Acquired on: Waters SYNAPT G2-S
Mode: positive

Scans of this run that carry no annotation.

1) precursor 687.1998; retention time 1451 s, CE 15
m/z: 207.0367 221.0831 221.0885 223.0815 268.0013 281.0504 326.9833 341.0149 342.0144 343.0130 357.0690 430.0879 431.0847 687.2036
abundance: 28 42 25 39 30 25 26 100 50 46 44 57 31 28

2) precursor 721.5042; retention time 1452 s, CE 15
m/z: 112.8936 144.0630 299.2596 376.3502 410.7132 550.7348 576.1586 627.6739 654.1313 686.2942 693.4949 705.5070 705.7245 713.4149
abundance: 69 46 56 41 100 79 56 43 100 44 51 60 43 40

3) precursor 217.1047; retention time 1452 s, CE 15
m/z: 122.0856 129.0622 129.0718 130.0737 133.0803 134.0709 142.0755 145.0847 145.1127 147.0648 159.0817 163.1206 171.0771 203.0543
abundance: 58 64 44 91 100 69 100 62 56 58 67 96 56 53

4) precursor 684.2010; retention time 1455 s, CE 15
m/z: 147.0662 207.0318 221.0841 267.0002 281.0511 341.0190 342.0197 343.0172 355.0687 356.0696 400.9857 429.0890 430.0878 431.0850
abundance: 19 36 33 26 21 100 27 16 36 14 14 46 11 16

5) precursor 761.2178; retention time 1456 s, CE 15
m/z: 147.0652 207.0319 221.0840 222.0861 223.0818 266.9988 281.0491 281.0548 282.0519 283.0491 328.9645 341.0165 343.0163 417.0329
abundance: 25 28 32 22 33 31 68 53 55 100 30 23 15 16

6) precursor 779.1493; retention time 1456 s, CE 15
m/z: 112.8963 114.1244 176.8742 225.2281 232.9591 283.2630 293.1311 355.0671 459.4197 500.8750 508.4457 509.4515 515.4824 779.1483
abundance: 4 8 8 7 6 5 5 6 5 12 6 5 7 100

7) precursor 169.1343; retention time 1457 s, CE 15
m/z: 124.0886 141.0672 169.1326 169.1369
abundance: 18 22 100 54

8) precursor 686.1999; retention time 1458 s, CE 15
m/z: 147.0658 207.0296 207.0354 221.0865 222.0866 266.9998 281.0509 341.0177 342.0183 343.0168 356.0687 357.0648 430.0917 431.0863
abundance: 29 26 27 32 28 28 28 100 86 68 32 33 32 45

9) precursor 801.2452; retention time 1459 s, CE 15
m/z: 112.8960 237.1263 281.0559 342.0224 453.4221 484.2866 547.1684 556.4995 602.2857 606.2437 702.0240 771.5058 779.4818 783.7164
abundance: 62 42 100 51 44 42 48 41 51 38 58 69 62 39

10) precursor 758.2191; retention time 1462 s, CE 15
m/z: 147.0664 207.0300 207.0350 221.0852 267.0000 281.0512 282.0508 326.9665 341.0171 342.0179 355.0707 415.0354 429.0855 503.1060
abundance: 19 10 15 18 10 100 22 14 39 13 16 13 12 17

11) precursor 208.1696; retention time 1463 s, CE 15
m/z: 162.0907 163.0945 163.1010 176.1074 177.1152 178.1221 179.1288 192.1381 193.1450 194.1509 208.1696
abundance: 16 4 5 28 14 47 3 83 49 10 100

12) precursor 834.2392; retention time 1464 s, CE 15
m/z: 147.0651 207.0324 221.0840 222.0853 223.0821 266.9984 281.0500 282.0519 341.0148 342.0166 355.0686 356.0695 357.0679 834.2352
abundance: 14 16 38 17 14 34 69 22 24 20 100 62 28 21
